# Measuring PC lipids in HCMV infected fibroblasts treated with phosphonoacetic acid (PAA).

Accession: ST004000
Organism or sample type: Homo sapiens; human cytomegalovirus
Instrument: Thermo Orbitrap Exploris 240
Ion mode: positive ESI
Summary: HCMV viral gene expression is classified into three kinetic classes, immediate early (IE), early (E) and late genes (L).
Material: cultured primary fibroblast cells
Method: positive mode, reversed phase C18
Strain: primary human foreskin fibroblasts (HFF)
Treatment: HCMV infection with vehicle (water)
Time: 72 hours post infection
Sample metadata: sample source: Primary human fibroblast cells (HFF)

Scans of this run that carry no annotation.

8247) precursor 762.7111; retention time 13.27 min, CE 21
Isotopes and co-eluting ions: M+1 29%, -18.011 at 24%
strong (>30%): 369.3518
medium (5-30%): 102.1279 150.9136 158.9641 166.8396 314.7126 488.0136 520.1461 567.2372 577.5182 747.2083

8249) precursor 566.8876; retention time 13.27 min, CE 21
strong (>30%): 158.9639 203.0850 281.2952 282.2807 282.2985 299.3054 300.3106 311.3137 327.3375 328.3409 430.9118
medium (5-30%): 88.1123 136.0748 206.0275 247.8250 283.2828 310.3096 310.3307

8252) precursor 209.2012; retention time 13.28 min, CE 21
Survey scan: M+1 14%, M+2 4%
strong (>30%): 209.2011
weak (<5%): 149.0232 167.0339

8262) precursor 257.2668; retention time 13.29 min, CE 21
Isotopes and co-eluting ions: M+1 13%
strong (>30%): 257.2668
weak (<5%): 71.0573 195.0121 196.0049 239.2229

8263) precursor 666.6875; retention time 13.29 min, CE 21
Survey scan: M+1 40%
strong (>30%): 102.1277
medium (5-30%): 565.5642 666.6882
weak (<5%): 92.1128 102.9709 131.9086 192.7788 219.0065 320.2794 407.6627 410.6540

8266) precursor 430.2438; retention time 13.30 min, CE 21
strong (>30%): 158.9640 430.2430
medium (5-30%): 60.0808 64.9774 66.9476 360.0280
weak (<5%): 55.0826 68.9850 98.9841 119.0212 387.2766

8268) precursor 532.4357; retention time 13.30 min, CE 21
strong (>30%): 142.1225 476.4004
medium (5-30%): 87.8752 158.0343 163.8062 216.1695 232.1012 308.1672 311.9805 479.5428

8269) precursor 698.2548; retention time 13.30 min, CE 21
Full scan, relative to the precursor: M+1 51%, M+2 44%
strong (>30%): 102.1279 221.0842 295.1024 698.2521
medium (5-30%): 74.0967 225.0431 239.0938 329.9024 369.1227 398.8927 463.4684 661.8754

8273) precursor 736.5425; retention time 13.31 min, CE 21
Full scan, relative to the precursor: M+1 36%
strong (>30%): 736.5422
medium (5-30%): 551.3271 607.3903 663.4534
weak (<5%): 304.0357 309.3177 495.2647

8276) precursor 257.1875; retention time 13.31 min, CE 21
strong (>30%): 257.1876
weak (<5%): 189.8116 195.0127 196.0049 239.1230

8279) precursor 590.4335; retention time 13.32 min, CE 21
strong (>30%): 102.1276 590.4307
medium (5-30%): 72.0120 83.0338 149.8120 214.0452 583.6664

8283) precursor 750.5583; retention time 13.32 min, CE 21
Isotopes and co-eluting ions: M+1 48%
strong (>30%): 88.1120 750.5581
medium (5-30%): 369.3515
weak (<5%): 607.3902 663.4546

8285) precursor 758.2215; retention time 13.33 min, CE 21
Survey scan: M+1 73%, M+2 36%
strong (>30%): 149.0448 184.0732 281.0515 299.0618 300.0631 355.0700 356.0705 429.0883 430.0889
medium (5-30%): 240.0958 282.0526 341.0176 359.0277 360.0306 416.0372 503.1078 504.1052 719.3840

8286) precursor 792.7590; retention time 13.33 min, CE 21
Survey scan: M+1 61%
strong (>30%): 202.0656 202.0886 733.1320 792.7631
medium (5-30%): 130.1228 268.2764 291.2379 350.6995 432.4032

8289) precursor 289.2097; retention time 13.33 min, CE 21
strong (>30%): 88.1119
medium (5-30%): 63.0203 135.0394

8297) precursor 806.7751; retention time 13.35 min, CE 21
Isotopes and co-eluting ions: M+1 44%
strong (>30%): 93.1271 173.9047 263.7159 269.7237 414.2685 614.4018 806.7829

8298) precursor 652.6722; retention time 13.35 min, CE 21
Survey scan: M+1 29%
strong (>30%): 88.1120
medium (5-30%): 69.0723 74.0622 86.8707 225.0143 306.9017 312.3222 406.2867 565.5663 642.6450 652.6738

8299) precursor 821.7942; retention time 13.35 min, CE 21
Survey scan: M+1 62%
strong (>30%): 88.1122 413.2656
medium (5-30%): 158.9641 240.2174 257.2577 498.8861 685.4348

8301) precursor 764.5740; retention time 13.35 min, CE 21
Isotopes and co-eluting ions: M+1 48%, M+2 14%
strong (>30%): 102.1276 764.5738
weak (<5%): 663.4547

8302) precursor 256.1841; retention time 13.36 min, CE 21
strong (>30%): 256.1841
weak (<5%): 125.1073 194.0093

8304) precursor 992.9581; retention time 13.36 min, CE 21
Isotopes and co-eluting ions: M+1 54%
strong (>30%): 992.9575
medium (5-30%): 202.0899
weak (<5%): 214.2277 608.9750

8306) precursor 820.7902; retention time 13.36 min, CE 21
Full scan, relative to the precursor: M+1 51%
strong (>30%): 88.1120
medium (5-30%): 158.9637 161.9223 193.7773 378.8368 383.7897 413.2675 458.7054 529.4711

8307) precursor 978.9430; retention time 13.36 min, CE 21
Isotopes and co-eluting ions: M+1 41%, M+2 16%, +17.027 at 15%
strong (>30%): 203.0849 978.9482
medium (5-30%): 273.0432 341.8936 432.8250 586.9472

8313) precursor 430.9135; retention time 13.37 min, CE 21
strong (>30%): 158.9640
medium (5-30%): 60.0809 64.9775 430.9140
weak (<5%): 81.1153 90.0883 98.9842 311.2949

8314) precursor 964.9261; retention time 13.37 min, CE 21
strong (>30%): 964.9280
medium (5-30%): 102.1277 187.9088 271.3092 317.3202 377.8571 456.8185 521.3747 640.9081 730.3873 952.1865

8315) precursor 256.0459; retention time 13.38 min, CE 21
strong (>30%): 194.0092 256.0459

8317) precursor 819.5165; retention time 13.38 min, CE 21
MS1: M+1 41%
strong (>30%): 151.0363 156.1747 160.8807 168.1198 425.4438 425.6848 789.1721

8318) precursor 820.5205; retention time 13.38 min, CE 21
strong (>30%): 88.1121
medium (5-30%): 126.0538 126.8459 136.1380 158.9658 199.9333 238.0610 507.3062 587.9813

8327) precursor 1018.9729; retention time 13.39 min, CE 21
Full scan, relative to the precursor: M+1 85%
strong (>30%): 1018.9724
medium (5-30%): 159.1216 227.2773 235.8577 675.6848 826.4785 859.5473

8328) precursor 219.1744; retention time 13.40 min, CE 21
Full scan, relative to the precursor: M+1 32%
strong (>30%): 219.1743
weak (<5%): 94.9036 164.0833

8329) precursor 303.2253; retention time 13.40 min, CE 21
strong (>30%): 102.1277
medium (5-30%): 88.1122 113.0921

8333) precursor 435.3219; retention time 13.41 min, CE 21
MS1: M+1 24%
strong (>30%): 435.3260
medium (5-30%): 69.0443 101.0131 110.9079 113.0734 124.0592 428.1494

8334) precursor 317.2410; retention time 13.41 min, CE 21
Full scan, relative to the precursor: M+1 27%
strong (>30%): 102.1276
medium (5-30%): 86.9880 101.1389 117.1122 124.9089 187.0769 277.9917

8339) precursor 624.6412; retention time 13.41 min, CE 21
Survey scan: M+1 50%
strong (>30%): 88.1121 624.6344
medium (5-30%): 76.0415 80.9478 158.9640 221.0839 225.0437 233.1290 239.0952 281.2947 295.1034 513.2579 537.5330 565.5646

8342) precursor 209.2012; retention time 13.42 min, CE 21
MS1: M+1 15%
strong (>30%): 209.2010
weak (<5%): 149.0233 167.0337

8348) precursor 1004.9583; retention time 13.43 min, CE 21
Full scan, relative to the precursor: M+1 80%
strong (>30%): 1004.9592
medium (5-30%): 123.1144 331.3474 392.2094 522.0751 998.5541

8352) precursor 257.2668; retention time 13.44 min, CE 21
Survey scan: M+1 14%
strong (>30%): 257.2668
weak (<5%): 125.1072 195.0124 196.0055 233.7907 236.2397

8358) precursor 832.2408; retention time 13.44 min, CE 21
strong (>30%): 355.0701 832.2388
medium (5-30%): 149.0450 215.9996 221.0845 239.0953 266.9998 281.0511 299.0619 311.8774 343.6854 359.0286 375.7805 389.9019 415.0367 429.0876 678.0233 746.6574

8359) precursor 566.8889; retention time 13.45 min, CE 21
strong (>30%): 71.9279 74.8960 74.9353 158.9641 281.2945 282.2789 282.2981 283.2822 284.2863 299.3051 300.3089 309.3275 310.3101 310.3303 311.3133 327.3374 328.3404 430.9123

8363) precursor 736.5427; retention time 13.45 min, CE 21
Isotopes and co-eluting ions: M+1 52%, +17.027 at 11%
strong (>30%): 736.5424
medium (5-30%): 551.3260 607.3917 663.4545
weak (<5%): 86.9516 104.9407 107.0781 228.1871 470.1458 495.2669 519.3083

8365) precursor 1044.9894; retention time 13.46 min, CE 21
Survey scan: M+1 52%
strong (>30%): 1044.9877
weak (<5%): 152.9395 199.8534 293.0537 480.3651 567.7678

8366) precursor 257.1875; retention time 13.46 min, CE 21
strong (>30%): 257.1875
weak (<5%): 53.0168 60.9636 195.0126 216.1106

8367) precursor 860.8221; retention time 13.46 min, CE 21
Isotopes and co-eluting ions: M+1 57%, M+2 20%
strong (>30%): 102.1277
medium (5-30%): 860.8212
weak (<5%): 158.9635 299.3243 392.4569 854.2221

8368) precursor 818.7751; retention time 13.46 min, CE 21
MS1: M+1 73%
strong (>30%): 156.1747 818.7774
medium (5-30%): 136.1406 166.9600 262.0118

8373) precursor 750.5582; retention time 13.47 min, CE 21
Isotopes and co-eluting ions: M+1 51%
strong (>30%): 88.1120 750.5583
weak (<5%): 551.3268 607.3907 663.4548

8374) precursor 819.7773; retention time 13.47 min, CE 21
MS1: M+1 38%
strong (>30%): 156.1745 429.2369 819.7786
medium (5-30%): 129.0816 262.3195 279.9956 399.6601 463.4925 512.4991 512.8369 527.4470 637.8795 684.0577

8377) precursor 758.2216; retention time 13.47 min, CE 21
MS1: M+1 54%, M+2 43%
strong (>30%): 149.0450 184.0733 221.0838 225.0436 281.0511 299.0617 300.0619 342.0194 355.0703 356.0710 359.0282 415.0369 416.0368 429.0901 430.0900
medium (5-30%): 253.0285 266.7819 360.0290

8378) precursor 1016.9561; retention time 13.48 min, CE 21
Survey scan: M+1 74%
strong (>30%): 1016.9620
medium (5-30%): 433.7831 984.0496
weak (<5%): 350.0693 365.0431 372.8037 431.7575 458.3364 474.1751 532.0764 564.3734 695.6995 780.4241

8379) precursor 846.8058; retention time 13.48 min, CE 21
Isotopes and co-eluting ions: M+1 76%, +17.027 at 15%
strong (>30%): 94.9754 158.0305 248.1093 253.7336 258.7615 329.2171 477.3202 525.1041 544.2274 576.6103 620.0850 631.7175 846.8046
medium (5-30%): 123.9129 175.9196

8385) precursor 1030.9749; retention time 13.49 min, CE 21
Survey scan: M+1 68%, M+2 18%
strong (>30%): 1030.9747
medium (5-30%): 225.9868 282.9929 852.0903 866.3827

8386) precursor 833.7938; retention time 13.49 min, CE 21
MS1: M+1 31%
strong (>30%): 355.0697 356.0706
medium (5-30%): 172.1694 221.0840 239.0942 281.0502 299.0620 300.0643 314.1020 357.0644 394.3415 415.0342 416.0388 478.7059 788.9000 833.7917

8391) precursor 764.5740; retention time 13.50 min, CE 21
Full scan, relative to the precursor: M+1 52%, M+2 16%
strong (>30%): 102.1277 764.5741
weak (<5%): 607.3920 663.4510

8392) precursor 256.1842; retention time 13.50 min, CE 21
strong (>30%): 256.1841
weak (<5%): 88.0758 194.0093

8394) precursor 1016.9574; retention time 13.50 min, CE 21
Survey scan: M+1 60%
strong (>30%): 117.1278 130.0466 177.9235 362.3074 385.2255 447.1521 499.6014 711.5508

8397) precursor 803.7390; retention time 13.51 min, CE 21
strong (>30%): 413.2661
medium (5-30%): 414.2692
weak (<5%): 142.1590 234.0176 301.1411 740.6584

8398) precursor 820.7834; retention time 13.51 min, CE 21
strong (>30%): 105.0701 292.2100 565.5152

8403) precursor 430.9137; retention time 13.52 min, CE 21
strong (>30%): 158.9639
medium (5-30%): 60.0809 64.9774 430.9149
weak (<5%): 59.9055 143.0539 208.0742 208.9532 211.2322 219.8837 237.8607 278.7324 306.9569

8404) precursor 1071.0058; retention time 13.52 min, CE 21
strong (>30%): 1071.0013
medium (5-30%): 120.1314 161.9047 178.0554 313.9939 434.7177 504.4504 648.6844 786.8135 913.1476 984.1201 984.2393

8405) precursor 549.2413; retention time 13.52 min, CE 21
strong (>30%): 77.9161 89.9580 190.1704 224.8512 298.2924 413.2672 523.4434

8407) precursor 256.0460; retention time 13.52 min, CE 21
strong (>30%): 194.0093 256.0459
medium (5-30%): 88.0757 125.1070

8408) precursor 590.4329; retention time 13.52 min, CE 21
strong (>30%): 102.1277 590.4293
medium (5-30%): 95.9984 104.0996 118.8614 131.1565 151.8312

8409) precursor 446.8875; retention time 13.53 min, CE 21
strong (>30%): 52.9938 80.9696 149.0233 174.9382
medium (5-30%): 414.3599

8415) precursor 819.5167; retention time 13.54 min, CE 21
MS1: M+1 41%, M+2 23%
strong (>30%): 175.9690 228.7420 332.0545 353.2688 372.0500 393.9401 407.8538 429.2390 459.0242 659.6304

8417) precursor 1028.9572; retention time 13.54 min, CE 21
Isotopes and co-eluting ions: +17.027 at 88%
strong (>30%): 1028.9580
weak (<5%): 115.0548 172.8138 222.1686 378.3326 412.2063

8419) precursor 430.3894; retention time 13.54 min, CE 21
strong (>30%): 158.9641
medium (5-30%): 60.0809 64.9774 98.9843 430.3891
weak (<5%): 102.1105 146.0881 207.2300 221.1783 294.9376 310.8996 360.0290

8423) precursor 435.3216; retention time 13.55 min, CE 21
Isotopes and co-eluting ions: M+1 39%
strong (>30%): 435.3253
medium (5-30%): 107.0813 145.0602 276.7241 298.7172

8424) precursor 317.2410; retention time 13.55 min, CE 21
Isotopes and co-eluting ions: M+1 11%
strong (>30%): 102.1277
medium (5-30%): 168.8293 279.2104

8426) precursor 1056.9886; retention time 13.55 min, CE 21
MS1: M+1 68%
strong (>30%): 1056.9818
medium (5-30%): 126.9137 153.0547 162.0234 167.9055 220.0845 241.2311 242.0225 262.2079 305.9896 310.3032 315.9744 348.1204 491.8177

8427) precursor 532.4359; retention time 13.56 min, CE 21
strong (>30%): 96.9816 142.1227 233.0879
medium (5-30%): 66.0426 77.0485 108.0127 222.2703

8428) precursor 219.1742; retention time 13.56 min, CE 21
strong (>30%): 219.1743
weak (<5%): 83.0878 131.1601 142.0729 145.8172 186.9943 191.1053

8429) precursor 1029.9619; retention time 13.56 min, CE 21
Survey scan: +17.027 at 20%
strong (>30%): 1029.9646
medium (5-30%): 110.9501 126.1470 160.0170 184.9263 258.2820

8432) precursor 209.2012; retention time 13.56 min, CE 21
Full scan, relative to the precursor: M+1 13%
strong (>30%): 209.2011
weak (<5%): 149.0234 167.0339

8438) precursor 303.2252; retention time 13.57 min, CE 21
strong (>30%): 102.1276
medium (5-30%): 94.9635 96.0336 110.8557 180.0071 200.1814 211.1697

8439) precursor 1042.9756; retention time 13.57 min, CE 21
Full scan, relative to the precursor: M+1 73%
strong (>30%): 1042.9736
medium (5-30%): 155.8179 626.0887 645.9002 700.4582 732.7068 780.0877
